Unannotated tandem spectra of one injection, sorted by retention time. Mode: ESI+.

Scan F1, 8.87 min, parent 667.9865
[(115.077, 5195);(117.092, 10000);(175.133, 4517);(365.142, 5718);(389.252, 3315);(447.299, 5078);(505.338, 5518);(563.384, 7056);(621.426, 5684);(665.501, 4739)]

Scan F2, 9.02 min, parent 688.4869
[(117.091, 10000);(175.134, 9463);(233.176, 3633);(389.250, 6108);(447.294, 8428);(505.336, 6479);(563.379, 5767);(621.419, 3821);(679.460, 3652);(686.453, 4258)]

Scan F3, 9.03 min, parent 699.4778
[(117.091, 469);(157.105, 233);(175.134, 260);(184.073, 649);(313.201, 196);(389.252, 252);(447.292, 298);(505.340, 310);(621.421, 263);(699.478, 10000)]

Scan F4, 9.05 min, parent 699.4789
[(117.090, 250);(175.132, 235);(184.074, 763);(186.125, 206);(389.251, 359);(447.295, 325);(505.334, 231);(563.377, 294);(621.418, 220);(699.479, 10000)]

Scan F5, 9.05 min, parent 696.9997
[(117.092, 8228);(175.133, 6357);(233.174, 4539);(389.253, 7271);(447.293, 7588);(505.337, 7271);(563.376, 6128);(679.459, 4771);(693.456, 10000);(694.461, 5903)]

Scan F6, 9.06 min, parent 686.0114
[(115.076, 3774);(117.091, 10000);(157.124, 3232);(175.133, 6064);(233.176, 4600);(389.251, 6890);(447.293, 7495);(505.336, 4595);(563.379, 3889);(621.418, 5073)]

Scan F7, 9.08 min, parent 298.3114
[(85.103, 173);(298.311, 10000)]

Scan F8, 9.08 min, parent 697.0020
[(117.091, 10000);(157.103, 7759);(175.132, 7417);(331.209, 5669);(389.251, 9658);(447.293, 7607);(505.336, 6094);(563.375, 7368);(621.421, 5366);(679.463, 6045)]

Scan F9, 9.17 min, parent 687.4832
[(115.076, 2281);(157.123, 650);(289.208, 560);(369.227, 641);(661.455, 865);(684.455, 10000);(684.956, 8447);(685.459, 5190);(685.952, 1847);(687.484, 748)]

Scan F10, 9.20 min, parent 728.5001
[(117.092, 417);(175.132, 441);(447.293, 506);(505.334, 373);(724.970, 550);(725.497, 1550);(725.834, 1615);(726.168, 1310);(726.501, 638);(728.498, 10000)]

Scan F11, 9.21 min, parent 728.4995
[(117.091, 409);(184.074, 365);(389.251, 362);(447.293, 403);(505.332, 424);(725.497, 985);(725.835, 1004);(726.167, 689);(726.505, 370);(728.499, 10000)]

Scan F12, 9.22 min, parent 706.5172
[(87.043, 974);(99.080, 696);(108.086, 1353);(117.092, 1647);(157.123, 861);(175.134, 1764);(184.074, 4231);(365.136, 10000);(366.139, 1774);(702.951, 782)]

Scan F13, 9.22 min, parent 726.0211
[(117.092, 10000);(175.133, 6194);(186.125, 6383);(233.175, 6965);(389.250, 8969);(447.294, 9795);(505.333, 8444);(563.376, 7618);(723.396, 7369);(724.469, 9981)]

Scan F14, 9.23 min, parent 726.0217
[(117.092, 10000);(157.104, 5464);(175.133, 5844);(389.252, 8033);(447.294, 9398);(505.335, 7176);(563.377, 6345);(621.416, 6395);(723.394, 5468);(724.470, 5497)]

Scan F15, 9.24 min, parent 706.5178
[(87.044, 1133);(108.086, 1637);(115.075, 1030);(117.091, 2849);(157.123, 1394);(175.134, 2379);(184.073, 4568);(233.176, 991);(365.136, 10000);(366.140, 2063)]

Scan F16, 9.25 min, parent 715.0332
[(115.076, 4294);(117.091, 10000);(175.133, 7280);(233.175, 4124);(389.253, 7207);(447.294, 8008);(505.334, 6396);(563.378, 5981);(621.419, 4214);(679.459, 3870)]

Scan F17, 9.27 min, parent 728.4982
[(117.091, 459);(184.073, 310);(337.106, 350);(389.251, 403);(447.294, 427);(505.334, 358);(725.502, 623);(725.833, 828);(726.169, 505);(728.499, 10000)]

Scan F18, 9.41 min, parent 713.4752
[(87.045, 932);(108.086, 799);(115.076, 589);(117.092, 1219);(175.134, 1259);(389.252, 565);(505.337, 698);(563.376, 572);(621.420, 576);(713.476, 10000)]

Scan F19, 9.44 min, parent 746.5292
[(117.091, 10000);(157.122, 4490);(175.134, 9033);(233.176, 4502);(389.252, 8354);(447.293, 9697);(505.334, 7324);(563.377, 6113);(621.417, 6807);(679.464, 4631)]

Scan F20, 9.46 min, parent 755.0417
[(117.091, 6436);(157.103, 3501);(175.133, 4741);(184.074, 10000);(389.253, 6934);(447.295, 7930);(505.336, 5664);(563.375, 5713);(621.418, 4482);(679.460, 3386)]

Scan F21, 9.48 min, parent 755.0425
[(115.076, 2854);(117.091, 6284);(175.133, 5103);(184.074, 10000);(389.252, 6167);(447.293, 5391);(505.335, 4924);(563.376, 5591);(621.417, 3972);(679.460, 3691)]

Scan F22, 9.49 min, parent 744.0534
[(115.076, 6465);(117.092, 10000);(175.134, 7778);(184.073, 5630);(233.175, 4963);(389.252, 5845);(447.293, 8291);(505.337, 7524);(563.377, 6611);(679.462, 5322)]

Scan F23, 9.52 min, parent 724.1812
[(117.092, 6016);(389.251, 4873);(409.265, 6030);(438.289, 5034);(467.311, 6729);(563.379, 5869);(621.423, 4456);(720.485, 5020);(720.985, 10000);(721.486, 6636)]

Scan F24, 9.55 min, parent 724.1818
[(117.091, 8613);(175.134, 6909);(389.253, 7163);(409.262, 6177);(438.289, 6055);(447.296, 8579);(505.330, 6973);(525.350, 7939);(720.479, 5864);(720.983, 10000)]

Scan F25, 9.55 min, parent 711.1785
[(99.081, 1324);(108.086, 2998);(115.076, 1832);(117.091, 3110);(137.108, 1499);(157.123, 1986);(175.133, 3684);(233.175, 1824);(365.135, 10000);(366.140, 6904)]

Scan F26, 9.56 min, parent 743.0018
[(87.045, 1022);(115.075, 803);(117.091, 538);(184.073, 1132);(337.104, 382);(447.301, 395);(505.331, 545);(563.376, 409);(603.535, 794);(742.998, 10000)]

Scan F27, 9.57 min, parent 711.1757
[(87.045, 1560);(108.087, 3625);(117.092, 2939);(137.107, 1676);(157.121, 1796);(175.133, 3000);(233.175, 1534);(337.106, 1504);(365.136, 10000);(366.141, 7153)]

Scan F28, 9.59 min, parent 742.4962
[(87.044, 309);(157.122, 287);(184.073, 1255);(505.339, 298);(563.383, 300);(603.537, 844);(621.427, 322);(679.462, 282);(739.566, 417);(742.496, 10000)]

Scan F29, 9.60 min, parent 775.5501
[(115.075, 4060);(117.091, 10000);(175.133, 6768);(233.175, 4141);(389.250, 6519);(447.293, 5376);(505.335, 6309);(563.377, 5718);(621.422, 4111);(679.460, 4744)]

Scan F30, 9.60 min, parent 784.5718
[(117.091, 1880);(175.133, 1963);(184.073, 10000);(186.124, 922);(389.251, 1032);(447.293, 1453);(505.332, 1334);(563.377, 1324);(621.416, 969);(737.505, 892)]

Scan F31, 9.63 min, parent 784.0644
[(117.091, 3142);(175.134, 2299);(184.074, 10000);(186.125, 1703);(233.175, 1775);(389.252, 2229);(447.292, 2360);(505.334, 2496);(563.377, 2003);(621.417, 2128)]

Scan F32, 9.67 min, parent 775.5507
[(117.092, 10000);(175.133, 7666);(233.175, 4641);(389.251, 6011);(447.295, 7856);(505.336, 7354);(563.376, 5635);(621.419, 4722);(679.459, 4812);(737.502, 3684)]

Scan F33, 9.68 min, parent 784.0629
[(117.091, 4438);(175.133, 2981);(184.073, 10000);(186.125, 2249);(389.252, 2683);(447.293, 3784);(505.336, 3418);(563.375, 2935);(621.418, 3467);(679.458, 2465)]

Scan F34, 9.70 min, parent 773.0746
[(115.076, 7437);(117.091, 10000);(175.133, 7437);(389.252, 8315);(447.294, 8335);(505.333, 6455);(563.377, 6685);(621.419, 5640);(679.460, 6421);(771.520, 7935)]

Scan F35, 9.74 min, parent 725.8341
[(117.092, 627);(175.134, 600);(380.243, 574);(389.253, 669);(438.289, 706);(447.292, 726);(467.311, 812);(505.334, 685);(621.419, 629);(725.833, 10000)]

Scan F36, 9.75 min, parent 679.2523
[(243.097, 134);(337.105, 4856);(338.108, 1045);(339.110, 142);(365.136, 10000);(366.140, 2338);(367.143, 292)]

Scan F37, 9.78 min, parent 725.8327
[(175.135, 553);(389.256, 573);(409.269, 578);(438.289, 788);(447.290, 698);(467.312, 778);(496.328, 558);(505.334, 561);(679.459, 532);(725.834, 10000)]

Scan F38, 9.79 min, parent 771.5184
[(87.044, 625);(115.076, 430);(117.092, 479);(184.074, 1274);(203.131, 315);(447.295, 364);(505.338, 313);(563.378, 442);(621.417, 404);(771.518, 10000)]

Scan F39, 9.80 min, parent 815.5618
[(117.091, 553);(175.133, 391);(186.124, 380);(389.252, 408);(447.293, 663);(505.334, 508);(563.377, 511);(621.420, 409);(679.459, 369);(815.562, 10000)]

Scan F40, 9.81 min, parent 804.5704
[(117.091, 10000);(175.133, 6639);(186.125, 5209);(389.250, 6729);(447.292, 8005);(505.334, 7146);(563.377, 7146);(621.420, 5307);(679.457, 4914);(802.887, 8496)]

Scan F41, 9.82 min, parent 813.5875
[(117.091, 10000);(175.133, 6201);(186.125, 5918);(389.250, 6230);(447.293, 9761);(505.337, 7822);(563.377, 8687);(621.419, 7412);(679.460, 6660);(737.497, 6050)]

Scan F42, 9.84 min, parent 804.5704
[(117.091, 10000);(175.133, 7907);(233.175, 5470);(389.251, 6335);(447.294, 8675);(505.335, 7169);(563.374, 7831);(621.419, 7113);(737.502, 5784);(802.887, 7674)]

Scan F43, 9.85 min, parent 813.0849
[(117.091, 9653);(175.133, 7295);(186.125, 6025);(389.249, 8467);(447.293, 9858);(505.334, 10000);(563.376, 9185);(621.419, 8252);(679.461, 7974);(737.504, 6455)]

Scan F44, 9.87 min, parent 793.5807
[(87.045, 2698);(99.081, 2671);(108.086, 5239);(115.076, 3850);(117.091, 10000);(137.108, 2893);(157.122, 4468);(166.128, 1641);(175.134, 8223);(233.175, 3789)]

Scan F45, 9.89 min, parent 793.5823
[(87.045, 5391);(99.081, 5347);(108.087, 6885);(115.076, 5654);(117.091, 10000);(137.107, 3435);(157.123, 5073);(166.127, 2174);(175.133, 7397);(233.176, 3970)]

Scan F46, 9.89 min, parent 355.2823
[(353.194, 458);(353.262, 497);(355.281, 10000)]

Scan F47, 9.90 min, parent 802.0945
[(115.076, 5928);(117.091, 10000);(175.133, 7891);(389.253, 6650);(447.293, 9795);(505.336, 7842);(563.378, 5815);(621.418, 6030);(679.462, 5840);(800.539, 8760)]

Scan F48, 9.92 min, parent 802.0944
[(117.091, 3396);(175.133, 3396);(389.251, 2764);(447.293, 3726);(505.335, 2937);(563.377, 2301);(621.416, 2297);(679.461, 2561);(737.501, 2167);(800.540, 10000)]

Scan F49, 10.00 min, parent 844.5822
[(117.093, 521);(175.133, 552);(447.294, 601);(505.332, 556);(563.376, 559);(621.421, 524);(679.458, 501);(841.919, 526);(842.256, 475);(844.584, 10000)]

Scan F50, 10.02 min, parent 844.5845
[(117.092, 529);(175.133, 470);(389.252, 502);(447.292, 493);(505.336, 576);(563.376, 667);(621.416, 527);(679.459, 475);(737.501, 489);(844.584, 10000)]

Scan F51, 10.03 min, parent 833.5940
[(117.091, 10000);(175.133, 9038);(186.125, 4644);(233.176, 5103);(389.252, 6826);(447.294, 6597);(505.334, 6924);(563.376, 6367);(621.417, 5840);(737.499, 4363)]

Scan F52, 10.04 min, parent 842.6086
[(117.091, 10000);(175.133, 7812);(186.125, 6592);(389.252, 7783);(447.294, 8569);(505.335, 9004);(563.376, 9458);(621.419, 8599);(679.461, 7861);(737.503, 9048)]

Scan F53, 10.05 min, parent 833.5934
[(117.091, 10000);(157.124, 4944);(175.133, 7646);(233.176, 5078);(389.252, 5576);(447.294, 7095);(505.336, 5830);(563.377, 6567);(621.419, 6523);(679.463, 4573)]

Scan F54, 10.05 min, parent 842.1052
[(117.091, 10000);(175.134, 7896);(186.125, 6001);(389.252, 7563);(447.294, 8818);(505.335, 9014);(563.377, 9141);(621.420, 8110);(679.463, 6616);(737.502, 6416)]

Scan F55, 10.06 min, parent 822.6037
[(87.044, 3184);(99.080, 3005);(108.087, 7109);(115.075, 4558);(117.091, 10000);(137.107, 2405);(157.123, 4014);(166.129, 2192);(175.134, 8564);(233.175, 4482)]

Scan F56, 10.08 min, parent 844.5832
[(117.092, 443);(175.133, 372);(389.251, 524);(447.293, 612);(505.334, 596);(563.378, 590);(621.418, 591);(679.460, 498);(737.503, 471);(844.584, 10000)]

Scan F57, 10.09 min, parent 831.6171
[(117.091, 10000);(175.133, 7959);(389.252, 7427);(447.293, 8613);(505.335, 7852);(563.377, 7046);(621.419, 6387);(679.462, 5542);(829.562, 8423);(830.062, 8433)]

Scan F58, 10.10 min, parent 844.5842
[(117.091, 512);(175.133, 396);(389.251, 506);(447.294, 637);(505.334, 637);(563.377, 544);(621.418, 568);(679.461, 521);(737.501, 425);(844.583, 10000)]

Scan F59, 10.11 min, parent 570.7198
[(174.073, 594);(203.094, 840);(207.018, 464);(209.034, 483);(232.113, 999);(247.045, 535);(249.065, 663);(261.134, 499);(447.291, 499);(570.718, 10000)]

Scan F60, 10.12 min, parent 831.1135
[(117.092, 5640);(175.133, 4795);(233.176, 3315);(389.251, 4556);(447.294, 5083);(505.335, 3806);(563.378, 3767);(621.420, 3149);(679.460, 3438);(829.561, 10000)]

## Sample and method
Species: Homo sapiens
Mass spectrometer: maXis
Preparation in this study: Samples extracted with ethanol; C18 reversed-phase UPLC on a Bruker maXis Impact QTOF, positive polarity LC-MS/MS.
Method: C18 RP-UPLC maXis Impact positive mode
Material: oral cavity swab
Clinical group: healthy late preterm infant
